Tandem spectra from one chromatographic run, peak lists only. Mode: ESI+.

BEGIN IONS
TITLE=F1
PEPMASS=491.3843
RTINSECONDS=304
59.0633 325
100.1102 28
100.1211 10
101.0671 21
101.1102 96
357.2894 19
474.2941 22
491.3868 999
END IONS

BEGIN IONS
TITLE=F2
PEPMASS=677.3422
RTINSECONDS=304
184.0733 999
185.0760 371
186.0774 176
659.5414 54
END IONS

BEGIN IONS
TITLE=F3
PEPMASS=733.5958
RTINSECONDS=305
184.0730 233
675.5421 999
733.5954 182
END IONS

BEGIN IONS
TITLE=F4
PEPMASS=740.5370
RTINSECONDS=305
88.1112 52
184.0676 16
184.0726 12
350.3331 17
350.3522 11
514.4470 20
515.4609 27
617.4141 7
618.4034 7
638.4393 30
638.4745 30
639.4505 26
639.4743 8
639.4939 15
680.4935 23
680.5561 54
681.4495 84
681.4935 16
697.4942 63
697.5273 113
697.5641 57
698.5237 148
698.5604 8
699.5328 63
719.5110 32
722.5164 16
722.5581 16
740.5349 999
END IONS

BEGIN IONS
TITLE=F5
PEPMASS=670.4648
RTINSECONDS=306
119.0863 127
239.2402 103
385.2886 387
501.3636 168
519.3662 482
519.3876 35
635.5267 43
653.3894 43
653.4532 999
653.4955 100
670.4651 780
END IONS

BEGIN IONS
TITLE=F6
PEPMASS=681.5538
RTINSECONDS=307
468.4826 18
474.4659 12
492.4795 15
498.4838 108
509.1909 19
552.3148 8
565.2427 18
621.3073 100
622.4772 270
664.4437 10
664.4706 10
681.5513 999
END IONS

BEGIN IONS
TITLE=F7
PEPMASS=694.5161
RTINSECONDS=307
184.0746 14
415.2834 10
474.4619 59
475.4743 9
492.4768 51
493.4612 19
579.5360 301
654.4116 36
664.9783 53
665.4639 10
694.5164 999
END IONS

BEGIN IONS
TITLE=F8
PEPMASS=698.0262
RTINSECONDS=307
146.9809 31
514.4582 576
515.4620 536
638.4489 779
639.4523 999
698.0221 98
END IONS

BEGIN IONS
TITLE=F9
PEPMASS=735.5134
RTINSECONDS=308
184.0729 248
185.0745 55
616.1715 79
617.1933 97
638.4598 36
675.2285 34
675.5477 32
676.4716 90
676.5418 132
677.5479 999
677.5981 60
697.5217 91
697.5462 54
705.4963 86
705.9971 37
735.5242 540
END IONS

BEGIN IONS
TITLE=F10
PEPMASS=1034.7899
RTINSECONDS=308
514.4537 65
638.4417 150
643.2828 43
697.5224 999
698.5244 233
1034.7952 650
END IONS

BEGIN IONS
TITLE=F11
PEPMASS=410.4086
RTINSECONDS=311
57.0757 27
59.0621 340
59.0681 56
132.1393 346
149.0220 512
150.0253 171
150.0306 111
151.0271 338
151.0400 67
167.0325 187
168.0305 70
168.0391 35
169.0327 70
263.1575 44
280.1557 181
281.1617 61
352.3569 136
393.2881 597
393.3150 107
410.4111 999
END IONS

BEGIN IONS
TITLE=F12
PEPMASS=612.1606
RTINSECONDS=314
207.0307 114
223.0653 239
267.0008 57
281.0521 996
297.0832 632
299.0626 88
355.0696 798
371.1035 63
373.0811 89
595.1437 260
612.1658 999
END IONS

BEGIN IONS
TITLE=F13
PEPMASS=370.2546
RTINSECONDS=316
79.0589 11
86.0999 36
93.0750 24
104.1134 21
118.9248 11
135.9204 24
136.9346 33
162.9473 308
180.9562 38
201.1562 12
222.0214 138
240.0254 25
252.1663 26
260.2410 26
262.2555 218
263.2666 26
264.2729 33
288.2761 28
290.2782 28
294.2002 21
353.3402 138
355.2490 38
361.2558 321
361.7556 78
370.2561 999
END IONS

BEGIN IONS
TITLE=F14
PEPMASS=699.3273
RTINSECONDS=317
59.0624 171
184.0766 646
421.3348 101
516.4636 140
516.4838 112
639.1642 686
640.4678 999
640.4902 62
664.4406 191
682.3707 645
682.4186 129
697.5392 65
699.3278 261
END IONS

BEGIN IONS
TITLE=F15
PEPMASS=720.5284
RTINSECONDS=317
184.0741 51
185.0775 7
262.2578 9
280.2690 7
346.0087 6
461.7911 13
500.4836 60
501.4922 9
518.4940 61
621.3329 11
628.9863 5
636.4156 5
650.4186 5
654.4266 6
661.4661 6
662.5043 7
680.4446 22
690.9898 64
691.5018 13
718.1846 5
718.2240 8
720.5338 999
END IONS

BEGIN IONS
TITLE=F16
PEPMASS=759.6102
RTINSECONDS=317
184.0739 220
701.5585 999
759.6114 230
END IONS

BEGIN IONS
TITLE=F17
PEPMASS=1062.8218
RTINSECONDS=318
184.0729 129
540.4733 36
664.4571 74
664.4836 40
665.4468 40
665.4886 35
700.5622 36
701.5590 999
702.5558 81
702.5810 82
723.5405 709
723.5884 38
724.5450 248
1062.8239 460
END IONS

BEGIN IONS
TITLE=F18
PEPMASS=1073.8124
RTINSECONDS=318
540.4678 55
664.4646 156
723.5380 999
724.5421 150
1073.8138 626
END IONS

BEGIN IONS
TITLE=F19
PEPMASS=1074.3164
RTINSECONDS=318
540.4711 58
664.4700 131
665.4651 74
665.5009 28
723.5394 914
724.5392 739
725.5371 57
1074.3087 999
END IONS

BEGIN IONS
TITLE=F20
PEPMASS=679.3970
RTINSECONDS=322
59.0631 47
184.0733 101
185.0768 29
186.0773 14
621.3475 40
677.2390 5
679.3873 999
END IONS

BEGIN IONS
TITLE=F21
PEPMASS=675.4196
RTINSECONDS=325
184.0733 298
617.1954 16
675.4224 999
END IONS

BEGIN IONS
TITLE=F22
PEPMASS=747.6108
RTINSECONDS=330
184.0729 390
689.5569 999
747.6024 888
END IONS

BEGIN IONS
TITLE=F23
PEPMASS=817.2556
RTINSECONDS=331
59.0644 45
179.1027 88
184.0712 49
219.1738 197
220.1778 31
470.2247 36
491.3069 62
507.2454 25
564.3470 20
582.3607 20
688.3739 22
688.4082 71
730.5414 661
744.4542 61
752.5310 38
758.5444 31
759.5620 83
759.5908 67
800.4902 32
800.5272 167
817.2559 999
END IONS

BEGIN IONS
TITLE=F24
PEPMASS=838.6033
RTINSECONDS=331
184.0722 103
780.5532 999
838.6026 316
END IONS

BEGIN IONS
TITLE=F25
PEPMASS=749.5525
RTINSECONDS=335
184.0732 25
185.0753 7
566.4891 133
690.4784 212
749.5543 999
END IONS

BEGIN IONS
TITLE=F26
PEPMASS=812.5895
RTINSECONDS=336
184.0722 133
752.5248 61
754.5368 999
806.5028 37
812.5860 735
END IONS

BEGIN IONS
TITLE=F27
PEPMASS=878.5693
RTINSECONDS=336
184.0730 46
252.2669 9
264.2686 33
272.2639 10
506.4797 28
512.2770 8
518.4984 74
536.5064 217
554.5317 40
601.5069 27
601.5272 75
695.5035 27
698.5479 34
698.5724 11
774.5075 14
805.6050 10
818.4309 10
818.4875 10
819.4703 13
819.5069 18
820.5874 10
860.6135 268
860.6627 24
861.5705 34
878.5663 999
END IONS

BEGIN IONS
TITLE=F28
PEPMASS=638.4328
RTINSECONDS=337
88.1135 95
223.0512 40
279.1140 32
335.1815 53
453.1196 84
509.1842 225
565.2555 141
621.3080 999
638.4346 639
END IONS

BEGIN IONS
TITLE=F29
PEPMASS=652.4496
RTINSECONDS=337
59.0688 29
101.0656 57
101.1088 23
101.1160 23
102.1274 205
301.1304 39
383.1433 15
551.3408 53
594.5100 73
617.5192 150
617.5339 19
634.5528 76
635.3564 325
635.3806 262
652.4440 999
END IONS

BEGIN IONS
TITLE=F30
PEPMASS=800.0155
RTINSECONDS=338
149.0238 42
184.0725 999
219.1775 119
391.2878 54
392.2907 135
522.3534 47
617.4911 51
742.5388 74
783.5188 114
784.5014 57
784.5330 57
797.5486 77
800.0220 340
END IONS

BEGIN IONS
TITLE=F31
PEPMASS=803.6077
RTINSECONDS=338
219.1743 999
220.1778 804
221.1804 225
620.4700 64
730.4626 58
744.4645 65
786.5310 367
END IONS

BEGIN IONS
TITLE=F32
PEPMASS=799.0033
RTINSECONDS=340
113.1348 52
125.0017 101
149.0248 271
167.0287 64
184.0721 999
219.1693 36
279.1596 133
391.2847 915
392.2669 49
392.2827 65
615.5020 81
657.5437 84
678.4841 64
697.2745 174
737.5427 67
737.5695 67
738.5453 112
738.5599 67
739.4086 45
739.5046 186
739.5871 134
741.5172 45
741.5767 75
769.0231 68
769.5301 46
778.5396 176
780.5627 107
END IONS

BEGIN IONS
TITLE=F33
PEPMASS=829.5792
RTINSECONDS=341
184.0739 999
601.5365 122
624.5144 83
645.4863 44
646.4928 452
756.5626 110
769.4576 60
770.4595 144
770.4853 205
770.5151 156
802.5464 51
811.5781 40
END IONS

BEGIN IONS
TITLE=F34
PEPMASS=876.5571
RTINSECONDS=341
577.5204 6
603.5411 6
671.4990 8
693.4841 117
758.5759 7
778.5236 25
778.5627 5
817.4769 124
818.5627 12
876.5482 999
END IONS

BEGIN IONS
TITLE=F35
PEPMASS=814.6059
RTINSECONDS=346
184.0726 104
756.5521 999
814.6030 300
END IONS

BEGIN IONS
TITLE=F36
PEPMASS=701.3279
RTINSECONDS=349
184.0734 999
683.5632 84
684.4977 75
END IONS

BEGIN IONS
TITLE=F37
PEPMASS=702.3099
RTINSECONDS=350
125.0020 74
184.0744 999
185.0723 39
185.0825 39
282.2834 48
685.5527 272
END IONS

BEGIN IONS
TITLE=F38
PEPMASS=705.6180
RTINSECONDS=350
125.0002 46
184.0729 999
185.0760 539
186.0776 270
687.5677 102
703.3264 50
END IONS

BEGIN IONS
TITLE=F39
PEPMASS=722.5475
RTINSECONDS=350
184.0730 23
264.2760 5
280.2616 11
346.0190 8
462.8001 7
502.4954 46
520.5059 60
652.4321 7
682.4431 6
682.4716 7
693.0083 49
693.5091 9
720.2440 10
722.5457 999
END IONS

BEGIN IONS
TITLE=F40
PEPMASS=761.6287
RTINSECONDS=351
184.0730 213
703.5725 999
END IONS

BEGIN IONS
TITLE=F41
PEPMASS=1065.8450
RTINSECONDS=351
184.0748 128
542.4946 36
666.4616 30
666.4901 75
703.5698 999
704.5770 159
725.5532 743
726.5415 38
726.5729 31
1065.8489 346
END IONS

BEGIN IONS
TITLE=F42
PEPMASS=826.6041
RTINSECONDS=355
184.0726 148
768.5523 569
782.5611 24
826.5941 999
END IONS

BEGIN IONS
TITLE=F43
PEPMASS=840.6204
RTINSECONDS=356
184.0731 113
782.5690 999
840.6192 239
END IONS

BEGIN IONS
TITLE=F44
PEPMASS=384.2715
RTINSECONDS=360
67.0531 11
81.0705 8
86.0973 20
118.9212 50
136.9346 8
162.9457 244
184.0729 12
222.0184 46
240.0228 18
262.2546 151
264.2679 15
265.2692 15
292.3036 16
302.1510 8
321.2236 16
322.2515 21
345.7245 13
375.2669 238
375.7644 38
384.2724 999
END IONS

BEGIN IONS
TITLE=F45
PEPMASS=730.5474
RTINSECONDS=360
124.9997 68
184.0728 999
185.0755 442
712.5828 162
728.2620 83
END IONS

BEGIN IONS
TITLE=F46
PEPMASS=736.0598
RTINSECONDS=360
184.0717 287
185.0788 155
186.0782 94
308.2980 25
502.4926 46
520.4922 19
522.5161 81
528.5038 52
528.5391 19
529.5107 19
546.5242 34
546.5468 22
547.5298 38
552.5334 254
553.5318 62
595.4879 20
676.5238 298
677.5156 95
677.5444 54
706.5333 16
712.5777 16
730.5926 97
733.5605 22
734.5356 28
736.0588 999
END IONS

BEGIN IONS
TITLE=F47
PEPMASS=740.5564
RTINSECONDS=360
184.0722 110
557.5061 17
599.5038 530
681.4966 39
740.5532 999
END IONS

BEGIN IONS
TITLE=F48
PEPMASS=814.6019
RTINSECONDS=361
184.0730 318
550.3301 38
629.5438 51
673.5147 70
754.5576 34
756.5503 999
806.5732 189
END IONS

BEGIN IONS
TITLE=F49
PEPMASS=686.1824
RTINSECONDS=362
149.0206 167
167.0342 82
207.0307 49
223.0616 161
266.9904 45
267.0027 116
279.1644 151
281.0495 321
297.0814 106
341.0163 55
355.0678 834
371.0978 574
391.2844 595
429.0913 208
447.1108 36
545.4913 49
669.1660 88
686.1819 999
END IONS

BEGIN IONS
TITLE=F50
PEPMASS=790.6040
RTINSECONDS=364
184.0720 228
369.3492 38
649.5237 68
732.5520 999
END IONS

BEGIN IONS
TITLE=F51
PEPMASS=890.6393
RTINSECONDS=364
184.0728 97
630.5525 243
806.5704 178
807.5714 999
832.5578 62
832.5919 211
872.6735 42
890.6421 117
END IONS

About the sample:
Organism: Homo sapiens
Material: plasma
Clinical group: Diabetic
Method: reversed-phase LC-MS QTOF positive mode
Neuropathy: Neuropathy
Data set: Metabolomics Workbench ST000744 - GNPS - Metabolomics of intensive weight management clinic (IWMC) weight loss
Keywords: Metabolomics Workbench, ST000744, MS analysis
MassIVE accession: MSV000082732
